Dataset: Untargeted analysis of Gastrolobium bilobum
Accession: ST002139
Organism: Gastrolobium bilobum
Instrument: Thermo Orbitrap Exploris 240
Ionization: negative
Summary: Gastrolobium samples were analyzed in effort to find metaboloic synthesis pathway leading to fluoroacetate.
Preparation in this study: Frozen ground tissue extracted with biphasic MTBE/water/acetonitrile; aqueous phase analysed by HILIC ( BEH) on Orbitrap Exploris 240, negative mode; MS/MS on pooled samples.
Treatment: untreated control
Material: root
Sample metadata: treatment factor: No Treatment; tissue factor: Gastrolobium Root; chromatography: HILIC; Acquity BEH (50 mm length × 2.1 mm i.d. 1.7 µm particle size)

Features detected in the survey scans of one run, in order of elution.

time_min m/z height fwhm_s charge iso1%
1.64 185.022 6.4e4 6 - -
1.64 140.986 5.6e4 4 - -
1.64 100.934 3.5e5 5 - -
1.64 216.137 3.4e5 1 - -
1.64 361.071 3.2e5 1 - -
1.64 173.926 2.7e5 5 - -
1.64 157.931 2.3e5 2 - -
1.64 175.942 1.9e5 1 - -
1.64 197.129 1.5e5 1 - -
1.64 129.936 1.5e5 2 - -
1.64 343.174 1.1e5 1 - -
1.64 271.075 9.7e4 1 - -
1.64 429.058 8.7e4 1 - -
1.64 117.929 4.6e4 2 - -
1.64 144.923 3.4e5 4 - -
1.64 127.026 2.9e5 1 - -
1.64 351.042 2.2e5 1 - -
1.64 212.979 2.1e5 16 - -
1.64 521.184 1.8e5 1 - -
1.64 53.785 7.3e4 1 - -
1.65 213.880 4.5e5 1 - -
1.65 132.992 3.4e5 27 - -
1.65 252.120 3.3e5 2 - -
1.65 315.065 1.7e5 1 - -
1.65 531.114 1.6e5 1 - -
1.65 341.086 1.3e5 1 - -
1.65 190.842 1.0e5 7 - -
1.65 353.039 5.8e4 1 - -
1.65 267.848 4.1e5 1 - -
1.65 313.117 1.3e5 1 - -
1.65 218.965 3.3e5 2 - -
1.65 275.096 3.3e5 1 - -
1.65 239.077 1.6e5 14 - -
1.65 269.844 1.5e5 1 - -
1.65 119.908 1.3e5 1 - -
1.65 125.873 4.9e5 1 - -
1.65 183.835 4.1e5 1 - -
1.65 331.058 3.8e5 1 - -
1.65 177.845 2.1e5 1 - -
1.66 223.900 3.0e5 1 - -
1.66 94.925 5.3e5 1 - -
1.66 519.114 4.8e5 1 - -
1.66 165.837 2.8e5 1 - -
1.66 127.870 2.5e5 1 - -
1.66 239.056 5.4e5 2 - -
1.66 175.840 4.8e5 1 - -
1.66 163.897 3.9e5 2 - -
1.66 156.866 2.0e5 1 - -
1.66 285.814 4.1e5 1 - -
1.67 283.817 5.3e5 1 - -
1.67 173.843 5.1e5 1 - -
1.67 157.863 3.4e5 1 - -
1.67 70.946 4.8e5 1 - -
1.67 232.854 4.2e5 1 - -
1.67 182.871 4.0e5 1 - -
1.67 220.853 2.5e5 2 - -
1.68 100.934 3.4e5 1 - -
1.68 144.923 2.4e5 1 - -
1.68 91.000 4.1e5 1 - -
1.68 136.863 3.8e5 1 - -
1.68 118.931 2.9e5 0 - -
1.68 118.992 2.7e5 1 - -
1.68 286.854 2.1e5 0 - -
1.69 802.649 4.6e4 1 - -
1.69 467.167 1.0e5 1 - -
1.69 759.669 6.0e4 2 - -
1.70 758.670 4.8e4 1 - -
1.70 384.840 4.2e4 2 - -
1.70 464.805 5.1e5 2 - -
1.70 632.728 1.4e5 2 - -
1.70 800.650 6.9e4 1 - -
1.70 842.631 4.9e4 1 - -
1.70 885.611 4.5e4 1 1 78
1.70 266.950 9.9e4 2 - -
1.70 716.689 7.4e4 2 - -
1.70 843.630 5.7e4 1 1 73
1.70 718.688 4.5e4 2 - -
1.70 550.765 1.5e5 2 - -
1.70 634.726 8.2e4 2 - -
1.70 801.650 6.6e4 1 - -
1.70 760.667 4.4e4 1 - -
1.71 548.766 3.2e5 2 - -
1.71 466.803 2.1e5 2 - -
1.71 121.039 4.3e4 1 - -
1.71 142.897 9.5e4 1 - -
1.71 100.905 7.2e4 1 - -
1.72 98.907 2.2e5 1 - -
1.72 616.754 4.6e4 1 - -
1.72 238.965 1.1e5 1 - -
1.72 240.963 9.7e4 1 - -
1.72 448.831 9.4e4 1 - -
1.72 286.854 8.7e4 1 - -
1.72 100.905 7.6e4 1 - -
1.72 532.793 6.7e4 1 - -
1.72 223.798 4.6e4 1 - -
1.72 144.894 4.6e4 1 - -
1.72 280.908 2.2e5 4 - -
1.72 364.870 1.7e5 2 - -
1.72 358.851 1.4e5 2 - -
1.72 370.815 7.8e4 2 - -
1.72 383.098 6.7e4 1 - -
1.72 242.103 5.7e4 1 - -
1.72 288.851 5.2e4 1 - -
1.72 242.078 4.5e4 1 - -
1.72 159.869 4.3e4 1 - -
1.72 61.988 5.5e5 1 - -
1.72 462.165 1.8e5 1 1 26
1.72 68.996 1.6e5 1 - -
1.72 196.947 1.4e5 3 - -
1.72 442.812 8.5e4 1 - -
1.72 354.841 5.3e4 3 - -
1.72 120.928 4.8e4 1 - -
1.73 288.084 5.8e4 1 - -
1.73 165.023 1.2e5 2 - -
1.73 446.191 1.1e5 1 - -
1.73 285.086 2.4e5 1 1 14
1.73 269.112 2.4e5 1 - -
1.73 437.035 6.5e4 1 - -
1.73 270.880 6.0e4 3 - -
1.73 265.119 5.2e4 1 - -
1.73 275.057 4.8e4 1 - -
1.73 101.934 4.5e4 4 - -
1.73 369.047 7.3e4 1 - -
1.73 347.055 7.1e4 1 - -
1.73 353.074 6.1e4 1 - -
1.73 99.009 4.6e4 5 - -
1.73 204.030 4.4e4 1 - -
1.74 100.934 3.2e5 5 - -
1.74 182.978 6.9e4 1 - -
1.74 202.073 6.0e4 2 - -
1.74 432.857 5.6e4 4 - -
1.74 173.926 1.5e5 5 - -
1.74 249.095 6.1e4 1 - -
1.74 239.067 5.2e4 1 - -
1.74 226.997 5.1e4 1 - -
1.74 223.061 4.9e4 3 - -
1.74 117.019 4.5e4 1 - -
1.74 144.923 3.3e5 5 - -
1.74 397.067 6.3e4 1 - -
1.74 243.062 4.4e5 1 1 8
1.74 279.083 3.8e5 1 1 12
1.74 143.046 2.1e5 1 - -
1.74 160.842 1.2e5 2 - -
1.74 172.868 1.2e5 3 - -
1.74 346.978 6.3e4 11 - -
1.74 306.058 5.3e4 1 - -
1.74 284.075 5.0e4 1 - -
1.74 213.880 4.5e4 6 - -
1.75 347.071 3.2e5 2 1 12
1.75 162.839 1.3e5 1 - -
1.75 88.004 5.5e4 2 - -
1.75 164.836 4.4e4 1 - -
1.75 189.035 1.5e5 1 - -
1.75 170.871 1.4e5 3 - -
1.75 265.054 1.0e5 2 - -
1.75 239.056 8.6e4 5 - -
1.75 227.054 6.1e4 1 - -
1.75 338.867 4.4e4 3 - -
1.75 187.038 4.5e5 1 - -
1.75 197.067 4.0e5 1 - -
1.75 151.061 2.3e5 1 - -
1.75 229.937 1.4e5 2 - -
1.75 136.910 5.8e4 7 - -
1.75 322.031 4.8e4 1 - -
1.75 231.924 4.6e4 3 - -
1.75 317.058 1.1e5 1 - -
1.75 182.978 8.3e4 1 - -
1.75 233.930 7.5e4 5 - -
1.76 232.119 1.6e5 1 - -
1.76 301.084 1.5e5 1 - -
1.76 385.046 7.4e4 1 - -
1.76 251.020 6.1e4 3 - -
1.76 379.027 5.0e4 1 - -
1.76 399.151 8.0e4 1 - -
1.76 129.936 7.3e4 5 - -
1.76 212.882 4.5e4 3 - -
1.76 369.071 4.3e4 1 - -
1.76 653.172 8.4e4 1 - -
1.76 236.056 6.3e4 1 - -
1.76 102.957 1.5e5 11 - -
1.76 320.125 6.5e4 1 - -
1.77 348.896 1.4e5 4 - -
1.77 426.839 9.9e4 4 - -
1.77 315.893 5.2e4 5 - -
1.77 117.019 4.9e4 4 - -
1.77 494.826 4.8e4 4 - -
1.77 332.849 4.7e4 5 - -
1.77 274.890 8.0e4 6 - -
1.77 93.008 4.9e5 1 - -
1.77 264.934 2.8e5 10 - -
1.77 180.900 2.1e5 8 - -
1.77 342.877 1.8e5 6 - -
1.77 234.762 6.4e4 1 - -
1.77 207.051 6.0e4 5 - -
1.77 416.883 7.2e4 3 - -
1.78 410.865 1.7e5 7 - -
1.78 341.124 7.4e4 1 - -
1.78 227.054 6.2e4 3 - -
1.78 254.906 5.8e4 6 - -
1.78 400.836 5.0e4 4 - -
1.78 146.923 4.5e4 5 - -
1.78 262.976 4.5e4 8 - -
1.78 273.891 6.3e4 7 - -
1.78 282.084 2.5e5 1 - -
1.78 196.994 7.7e4 3 - -
1.78 350.072 7.0e4 1 - -
1.78 162.978 5.0e4 5 - -
1.78 336.859 4.8e4 6 - -
1.79 116.929 2.4e5 9 - -
1.79 175.061 4.7e4 1 - -
1.79 161.046 3.2e5 1 - -
1.79 187.942 2.6e5 7 - -
1.79 138.860 1.8e5 11 - -
1.79 142.982 1.6e5 11 - -
1.79 187.098 7.2e4 9 - -
1.79 176.949 4.4e4 1 - -
1.79 280.983 4.3e4 6 - -
1.79 194.906 2.1e5 7 - -
1.79 119.947 4.5e4 3 - -
1.79 142.897 4.5e4 1 - -
1.79 197.963 1.8e5 7 - -
1.79 245.984 1.0e5 8 - -
1.79 371.098 7.0e4 1 - -
1.79 80.002 5.7e4 2 - -
1.79 177.903 5.5e4 7 - -
1.80 265.054 1.0e5 1 - -
1.80 233.936 7.7e4 3 - -
1.80 187.038 3.3e5 1 - -
1.80 208.935 3.1e5 5 - -
1.80 197.067 3.1e5 1 - -
1.80 151.061 2.6e5 1 - -
1.80 160.062 1.1e5 1 - -
1.80 192.929 8.0e4 6 - -
1.80 182.897 6.8e4 7 - -
1.80 118.993 5.2e5 6 - -
1.80 189.035 1.2e5 1 - -
1.80 335.891 9.9e4 1 - -
1.80 188.933 7.2e4 10 - -
1.80 286.912 5.5e4 3 - -
1.80 408.823 4.7e4 4 - -
1.80 157.872 1.5e5 12 - -
1.80 316.875 7.6e4 8 - -
1.81 250.982 5.8e4 4 - -
1.81 184.916 4.7e4 5 - -
1.81 283.078 5.6e5 1 1 10
1.81 334.076 4.6e5 1 1 13
1.81 146.939 3.5e5 11 - -
1.81 384.072 8.3e4 1 - -
1.81 104.954 6.0e4 4 - -
1.81 322.893 4.6e4 4 - -
1.81 220.083 2.0e5 1 - -
1.81 386.841 5.6e4 9 - -
1.81 154.947 8.1e4 4 - -
1.81 223.909 7.7e4 7 - -
1.81 247.960 7.6e4 2 - -
1.81 230.766 6.9e4 2 - -
1.82 146.966 2.2e5 5 - -
1.82 210.931 1.4e5 4 - -
1.82 235.954 1.1e5 4 - -
1.82 100.905 4.8e4 3 - -
1.82 68.996 2.8e5 4 - -
1.82 232.764 1.1e5 5 - -
1.82 173.957 9.0e4 5 - -
1.82 202.074 7.1e4 1 - -
1.82 194.924 4.3e4 3 - -
1.82 226.801 1.2e5 10 - -
1.82 478.852 7.6e4 7 - -
1.82 294.982 5.0e4 11 - -
1.82 96.020 4.2e4 2 - -
1.83 163.061 7.8e4 2 - -
1.83 285.909 6.8e4 6 - -
1.83 192.841 6.6e4 19 - -
1.83 68.996 2.9e5 3 - -
1.83 219.963 8.5e4 3 - -
1.83 188.056 5.8e4 2 - -
1.83 299.078 5.6e4 1 - -
1.83 212.965 4.9e4 6 - -
1.83 231.924 4.5e4 4 - -
1.83 345.083 1.1e5 1 - -
1.83 174.954 1.1e5 6 - -
1.83 210.969 1.0e5 1 - -
1.83 220.960 9.3e4 5 - -
1.83 57.976 8.9e4 1 - -
1.84 118.993 5.6e5 2 - -
1.84 304.130 2.0e5 1 - -
1.84 296.982 1.9e5 11 - -
1.84 286.951 1.5e5 5 - -
1.84 155.010 1.3e5 1 - -
1.84 233.936 6.4e4 2 - -
1.84 200.953 6.2e4 8 - -
1.84 316.079 5.2e4 1 - -
1.84 228.051 4.3e4 1 - -
1.84 299.088 3.6e5 1 1 10
1.84 155.874 2.4e5 9 - -
1.84 313.114 1.6e5 1 - -
1.84 243.000 7.8e4 7 - -
1.84 289.060 6.4e4 1 - -
1.84 126.905 1.1e5 13 - -
1.84 122.976 5.3e4 7 - -
1.84 288.947 5.0e4 4 - -
1.84 129.976 1.9e5 10 - -
1.84 278.930 6.4e4 3 - -
1.84 303.085 4.7e4 1 - -
1.84 353.896 4.4e4 2 - -
1.85 243.055 9.4e4 4 - -
1.85 232.925 7.8e4 6 - -
1.85 540.821 5.3e4 4 - -
1.85 260.916 5.1e4 3 - -
1.85 365.065 4.2e4 1 - -
1.85 238.932 1.1e5 6 - -
1.85 93.008 5.3e5 3 - -
1.85 329.088 1.7e5 1 - -
1.85 319.078 1.4e5 1 - -
1.85 375.093 1.0e5 1 - -
1.85 204.086 7.5e4 7 - -
1.85 641.172 5.9e4 1 - -
1.85 234.761 7.4e4 2 - -
1.85 102.949 5.9e4 4 - -
1.86 144.977 2.9e5 10 - -
1.86 182.978 7.8e4 4 - -
1.86 384.862 7.3e4 7 - -
1.86 328.904 6.0e4 7 - -
1.86 546.839 5.2e4 4 - -
1.86 251.020 4.5e4 1 - -
1.86 190.888 4.9e4 1 - -
1.87 258.916 4.3e5 8 - -
1.87 123.902 1.1e5 11 - -
1.87 144.992 9.0e4 8 - -
1.87 367.906 8.1e4 5 - -
1.87 176.949 6.0e4 3 - -
1.87 125.900 5.6e4 5 - -
1.87 328.045 1.4e5 1 - -
1.87 227.058 8.5e4 4 - -
1.87 396.892 5.0e4 6 - -
1.87 223.061 4.3e4 4 - -
1.88 216.036 3.0e5 5 - -
1.88 190.842 1.2e5 21 - -
1.88 68.002 1.2e5 4 - -
1.88 393.043 4.8e4 2 - -
1.88 404.846 4.3e4 2 - -
1.88 212.979 3.0e5 11 - -
1.88 242.943 7.0e4 6 - -
1.88 543.033 6.1e4 3 - -
1.88 109.041 4.3e4 1 - -
1.88 248.887 6.2e4 10 - -
1.88 117.019 6.1e4 5 - -
1.89 254.926 7.9e4 5 - -
1.89 184.984 6.7e4 6 - -
1.89 96.970 6.2e4 2 - -
1.89 232.944 6.2e4 4 - -
1.89 332.869 5.3e4 3 - -
1.89 157.062 2.7e5 1 - -
1.89 68.996 2.7e5 1 - -
1.89 400.909 1.7e5 6 - -
1.89 254.960 1.5e5 1 - -
1.89 256.958 1.2e5 1 - -
1.89 178.815 5.5e4 5 - -
1.89 435.894 5.0e4 4 - -
1.89 378.918 4.4e4 1 - -
1.89 394.891 5.5e5 7 1 14
1.89 98.972 2.2e5 9 - -
1.89 332.922 2.1e5 9 - -
1.89 472.834 8.6e4 6 - -
1.89 100.905 7.1e4 4 - -
1.89 255.072 6.7e4 4 - -
1.89 145.051 5.4e4 11 - -
1.89 191.056 5.3e4 1 - -
1.89 184.916 4.9e4 2 - -
1.89 269.088 3.6e5 2 - -
1.89 318.980 3.1e5 10 - -
1.89 168.989 1.6e5 9 - -
1.89 299.919 1.5e5 8 - -
1.89 194.989 8.8e4 5 - -
1.89 262.976 6.9e4 2 - -
1.89 125.024 6.0e4 2 - -
1.89 310.931 5.7e4 2 - -
1.89 322.914 5.4e4 5 - -
1.89 181.977 5.0e4 4 - -
1.90 149.046 2.3e5 2 - -
1.90 244.985 1.7e5 8 - -
1.90 344.979 1.7e5 11 - -
1.90 164.957 7.5e4 4 - -
1.90 374.907 6.3e4 7 - -
1.90 159.869 5.7e4 1 - -
1.90 280.983 5.5e4 3 - -
1.90 71.014 5.5e5 2 - -
1.90 143.035 5.1e5 2 1 8
1.90 119.035 4.1e5 2 - -
1.90 59.014 4.1e5 1 - -
1.90 68.996 3.0e5 1 - -
1.90 131.035 2.7e5 2 - -
1.90 87.009 2.3e5 4 - -
1.90 315.072 1.6e5 1 - -
1.90 229.048 1.5e5 1 - -
1.90 468.897 1.2e5 3 - -
1.90 256.083 1.2e5 1 - -
1.90 210.884 1.2e5 2 - -
1.90 174.956 7.7e4 3 - -
1.90 190.888 5.9e4 2 - -
1.90 334.076 4.9e4 2 - -
